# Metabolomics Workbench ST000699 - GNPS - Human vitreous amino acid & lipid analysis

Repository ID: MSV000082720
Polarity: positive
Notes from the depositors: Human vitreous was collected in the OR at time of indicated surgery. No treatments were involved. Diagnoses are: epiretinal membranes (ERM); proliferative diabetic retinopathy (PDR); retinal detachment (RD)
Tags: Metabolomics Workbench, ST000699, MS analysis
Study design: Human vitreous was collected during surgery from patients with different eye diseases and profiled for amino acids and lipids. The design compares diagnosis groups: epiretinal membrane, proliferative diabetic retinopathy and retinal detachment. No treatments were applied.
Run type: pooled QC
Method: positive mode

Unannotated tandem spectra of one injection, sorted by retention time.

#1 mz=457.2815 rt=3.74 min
**tall, above 50% of base peak** 323.2251; 401.2286
**medium, 15-50%** 337.2365; 341.2330; 345.1577; 397.2630; 397.2906; 415.3012
**short, below 15%** 59.0635; 155.0399; 173.0425; 285.1657; 289.0957; 303.1740; 345.1742; 355.2482; 367.2579; 374.9453; 401.2084; 401.2509; 415.2584; 415.3193; 416.2765

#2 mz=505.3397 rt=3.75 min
**tall, above 50% of base peak** 505.3373
**medium, 15-50%** 449.1312
**short, below 15%** 59.0625; 372.2501; 430.2701; 487.4202

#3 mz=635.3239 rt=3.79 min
**tall, above 50% of base peak** 635.3279
**medium, 15-50%** 523.2022; 579.2604
**short, below 15%** 59.0655; 161.1361; 163.1152; 173.1495; 189.0271; 203.1432; 219.1712; 223.0510; 241.0596; 241.1992; 271.2048; 279.1164; 297.1191; 353.1813; 361.0908; 411.0730; 467.1348; 523.2286; 558.1513; 573.3936; 579.2228; 579.3090; 593.4032; 618.1703; 618.4432

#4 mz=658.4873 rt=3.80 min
**tall, above 50% of base peak** 658.4899
**medium, 15-50%** 177.0900
**short, below 15%** 133.0654; 133.0832; 164.9574; 459.2551; 459.2864; 598.4086; 598.4351; 617.1838; 656.3641; 656.3793

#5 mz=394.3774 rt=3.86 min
**tall, above 50% of base peak** 59.0626
**medium, 15-50%** 394.3773
**short, below 15%** 89.0590; 149.0225; 149.0354; 150.0225; 150.0352; 151.0272; 152.0320; 167.0358; 169.0377; 195.1236; 229.9278; 282.1685; 377.3297

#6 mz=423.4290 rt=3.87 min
**tall, above 50% of base peak** 88.1139
**short, below 15%** 90.9247; 154.9344; 214.9987; 232.9994; 275.0091; 392.2874; 405.3649; 423.4262

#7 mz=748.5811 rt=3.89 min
**tall, above 50% of base peak** 413.2670
**medium, 15-50%** 748.5873
**short, below 15%** 184.0707; 301.1390; 358.3080; 675.1719; 731.2443

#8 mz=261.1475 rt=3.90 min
**tall, above 50% of base peak** 98.9763
**medium, 15-50%** 99.9811; 140.0005; 141.0052; 158.9967; 159.9986; 160.0358
**short, below 15%** 54.9889; 59.0635; 99.0115; 116.9866; 140.9653; 141.0410; 142.0362; 157.0302; 159.0289; 159.0451; 176.9990; 177.0130; 177.0448; 178.0122; 180.9820; 182.9783; 200.0247; 201.0250; 201.0647; 205.1209; 219.0530; 219.0854; 220.0537; 226.1968; 242.9827; 243.1625

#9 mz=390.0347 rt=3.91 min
**tall, above 50% of base peak** 355.2833
**medium, 15-50%** 229.1756; 271.9341; 346.0282
**short, below 15%** 155.1449; 201.1458

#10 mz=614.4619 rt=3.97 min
**tall, above 50% of base peak** 614.4587
**medium, 15-50%** 177.0912
**short, below 15%** 88.1095; 119.0826; 121.0916; 133.0626; 133.0892; 141.1245; 155.1057; 263.2397; 279.2312; 280.2335; 281.0124; 281.2260; 281.2469; 297.2409; 299.2561; 317.2646; 318.1769; 327.2610; 363.1782; 415.2313; 415.2589; 425.3233; 489.0493; 496.1520; 515.4594; 555.1630; 555.2030; 555.3588; 555.3959; 579.3945; 579.4338; 579.4900; 597.4397; 597.5046

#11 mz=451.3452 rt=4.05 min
**tall, above 50% of base peak** 451.3464
**medium, 15-50%** 59.0644; 60.0665
**short, below 15%** 60.0578; 391.1779; 433.3639

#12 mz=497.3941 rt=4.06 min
**tall, above 50% of base peak** 59.0629; 415.2755; 497.3881
**medium, 15-50%** 413.2695
**short, below 15%** 283.1676; 413.2437

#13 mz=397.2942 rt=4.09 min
**tall, above 50% of base peak** 397.2929
**medium, 15-50%** 155.0313; 173.0416; 285.1661
**short, below 15%** 137.1528; 172.0441; 180.9877; 212.9300; 214.9510; 216.9500; 216.9753; 234.9571; 256.9638; 274.9750; 277.9540; 284.2635; 292.9936; 293.0951; 303.1782; 311.9367; 316.9828; 323.2229; 337.2151; 338.9651; 356.9771; 380.3584

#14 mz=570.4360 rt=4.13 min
**tall, above 50% of base peak** 177.0903; 570.4345
**short, below 15%** 133.0633; 133.0825; 255.2330; 371.2050; 489.4630; 489.5069; 507.4725; 508.9436; 510.2076; 517.4691; 535.4474; 535.4741; 553.4629; 553.4772; 568.6230

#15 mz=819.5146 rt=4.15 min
**tall, above 50% of base peak** 429.2396
**medium, 15-50%** 819.5228
**short, below 15%** 184.0732; 391.2814; 801.5832; 801.6177

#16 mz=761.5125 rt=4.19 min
**tall, above 50% of base peak** 219.1746
**short, below 15%** 179.1064; 688.3965; 744.4594

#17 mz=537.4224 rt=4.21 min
**tall, above 50% of base peak** 537.4247
**medium, 15-50%** 59.0626
**short, below 15%** 147.0614; 149.0235; 214.9616; 234.9457; 279.2241; 281.0558; 282.0489; 282.0743; 312.9275; 337.2007; 337.2171; 372.9443; 375.2845; 390.9491; 393.2162; 400.0399; 416.0345; 416.9315; 417.2939; 442.1235; 451.3063; 477.3261; 477.3696; 479.3860; 484.3780; 495.3232; 504.0990; 504.1208; 520.1335

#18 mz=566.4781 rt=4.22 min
**tall, above 50% of base peak** 369.3515; 566.4778
**medium, 15-50%** 88.1124
**short, below 15%** 109.1067; 119.0872; 135.1198; 147.1198; 149.0220; 176.1205; 215.1778; 219.1733; 233.2225; 251.1687; 259.2423; 391.2863; 486.3244; 513.4482; 531.3995; 531.4462; 548.3661; 549.3378; 549.4779

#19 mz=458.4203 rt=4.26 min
**tall, above 50% of base peak** 88.1131; 398.2967
**short, below 15%** 123.1198; 155.0299; 173.0437; 174.0441; 180.9769; 197.1454; 285.1626; 297.2085; 315.1730; 341.3103; 357.2722; 397.2892; 415.2914; 416.2992; 416.3126; 417.2922; 423.3488; 435.2811; 441.2583; 441.2761; 441.3131; 441.3265; 441.3431; 441.3839

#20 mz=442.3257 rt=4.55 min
**tall, above 50% of base peak** 360.3261
**medium, 15-50%** 327.2849; 407.2557
**short, below 15%** 102.1302; 104.9941; 155.0121; 425.3029

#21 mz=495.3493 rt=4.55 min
**tall, above 50% of base peak** 376.2923; 413.2650; 436.3092
**medium, 15-50%** 394.2962; 495.3470
**short, below 15%** 282.0190; 301.1399; 329.2794; 374.2741; 437.2979

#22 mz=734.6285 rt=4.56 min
**tall, above 50% of base peak** 397.2935; 734.6261
**medium, 15-50%** 415.3018
**short, below 15%** 59.0625; 173.0432; 285.1666; 303.1763; 396.2915; 396.3979; 397.3911; 575.5082

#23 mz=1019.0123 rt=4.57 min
**tall, above 50% of base peak** 344.3502; 681.6847
**medium, 15-50%** 1019.0183
**short, below 15%** 343.3509

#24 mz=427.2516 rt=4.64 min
**tall, above 50% of base peak** 427.2519
**medium, 15-50%** 194.9953
**short, below 15%** 164.9870; 176.9813; 178.9989; 180.9819; 192.9768; 196.9720; 214.9917; 247.0608; 261.0703; 262.9802; 263.0495; 279.0685; 329.1357

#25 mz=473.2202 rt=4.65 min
**tall, above 50% of base peak** 417.1591
**medium, 15-50%** 473.2219
**short, below 15%** 147.0201; 147.1165; 159.0208; 165.0309; 210.9909; 229.0026; 305.0325; 361.0957; 361.1925

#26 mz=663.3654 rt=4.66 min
**tall, above 50% of base peak** 663.3734
**medium, 15-50%** 184.0711; 605.3050
**short, below 15%** 59.0619; 185.0773; 186.0764; 273.1649; 605.3441

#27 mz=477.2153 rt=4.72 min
**tall, above 50% of base peak** 335.1773; 417.1577
**medium, 15-50%** 215.1424; 223.0513; 271.2049; 279.1151; 305.0334; 361.0964
**short, below 15%** 57.0729; 147.1162; 159.0816; 193.0394; 213.1606; 241.0590; 243.1726; 287.0219; 343.0837

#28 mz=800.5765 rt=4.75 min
**tall, above 50% of base peak** 782.5638; 800.5736
**medium, 15-50%** 184.0723

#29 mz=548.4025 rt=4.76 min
**tall, above 50% of base peak** 548.4020
**medium, 15-50%** 376.3919
**short, below 15%** 394.3925; 394.4095; 430.3935; 474.3709; 530.3907; 530.3996; 530.4272

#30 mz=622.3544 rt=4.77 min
**tall, above 50% of base peak** 510.1885; 566.2499
**medium, 15-50%** 223.0516; 336.1801; 453.1216; 454.1256; 509.1854
**short, below 15%** 215.1423; 216.1453; 224.0547; 241.0615; 271.2052; 272.2085; 279.1140; 280.1177; 297.1252; 335.1767; 397.0602; 398.0630; 433.1539; 434.1575; 565.2465; 620.3220

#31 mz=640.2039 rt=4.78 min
**tall, above 50% of base peak** 623.3162
**medium, 15-50%** 510.1884; 511.1912; 567.2535; 622.3128
**short, below 15%** 223.0510; 224.0550; 272.2085; 279.1130; 280.1183; 335.1761; 336.1797; 337.1816; 454.1249; 455.1273; 509.1844; 566.2511

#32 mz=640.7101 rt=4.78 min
**tall, above 50% of base peak** 623.3145
**medium, 15-50%** 510.1892; 511.1915; 567.2534
**short, below 15%** 223.0520; 224.0552; 271.2050; 272.2085; 273.2117; 279.1147; 280.1178; 281.1205; 335.1769; 336.1809; 337.1831; 454.1260; 455.1290; 509.1847; 566.2501; 621.3179; 622.3130

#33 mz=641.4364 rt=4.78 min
**tall, above 50% of base peak** 624.3203
**medium, 15-50%** 512.1938; 568.2573
**short, below 15%** 455.1281; 456.1312; 510.1889; 511.1923; 567.2534; 623.3179

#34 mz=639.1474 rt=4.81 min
**tall, above 50% of base peak** 622.3127
**medium, 15-50%** 509.1853; 510.1890; 566.2515; 621.3096
**short, below 15%** 223.0524; 224.0554; 271.2054; 272.2089; 279.1151; 280.1183; 335.1776; 336.1808; 453.1232; 454.1267; 565.2476

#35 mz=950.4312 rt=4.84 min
**tall, above 50% of base peak** 621.3098; 950.4366
**medium, 15-50%** 565.2468; 638.3440
**short, below 15%** 313.1411; 313.2253; 330.3388; 509.1859; 509.2094; 638.3200; 640.2906; 643.2895; 644.3011; 906.2966

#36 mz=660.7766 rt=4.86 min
**tall, above 50% of base peak** 600.4391
**medium, 15-50%** 184.0724; 601.4479; 621.3062; 642.5443; 652.2629; 652.2783; 660.7716
**short, below 15%** 165.0835; 166.0904; 185.1532; 223.0469; 318.1793; 355.2753; 413.2625; 509.1956; 565.2443; 578.9584; 600.4799; 624.4036; 643.3889; 643.4193; 643.4563

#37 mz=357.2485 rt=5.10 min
**tall, above 50% of base peak** 162.9466; 357.2472
**medium, 15-50%** 180.9597; 236.2338; 348.2493
**short, below 15%** 86.0962; 93.0726; 104.1096; 118.9216; 136.9323; 184.0661; 222.0192; 239.1467; 240.0168; 252.1474; 255.9615; 256.9695; 264.2626; 318.7060; 348.2656

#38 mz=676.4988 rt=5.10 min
**tall, above 50% of base peak** 184.0739
**medium, 15-50%** 185.0766
**short, below 15%** 125.0003; 616.1766; 658.5360; 674.3711

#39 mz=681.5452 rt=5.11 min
**tall, above 50% of base peak** 681.5513
**medium, 15-50%** 622.4785
**short, below 15%** 59.0625; 468.4725; 474.4546; 492.4852; 498.4885; 561.3570; 621.0574; 621.3162; 664.4540; 679.3801

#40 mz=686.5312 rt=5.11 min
**tall, above 50% of base peak** 675.5424
**medium, 15-50%** 184.0724; 514.4596; 638.4534; 686.5322
**short, below 15%** 342.0224; 474.4728; 492.4616; 498.5044; 645.2930
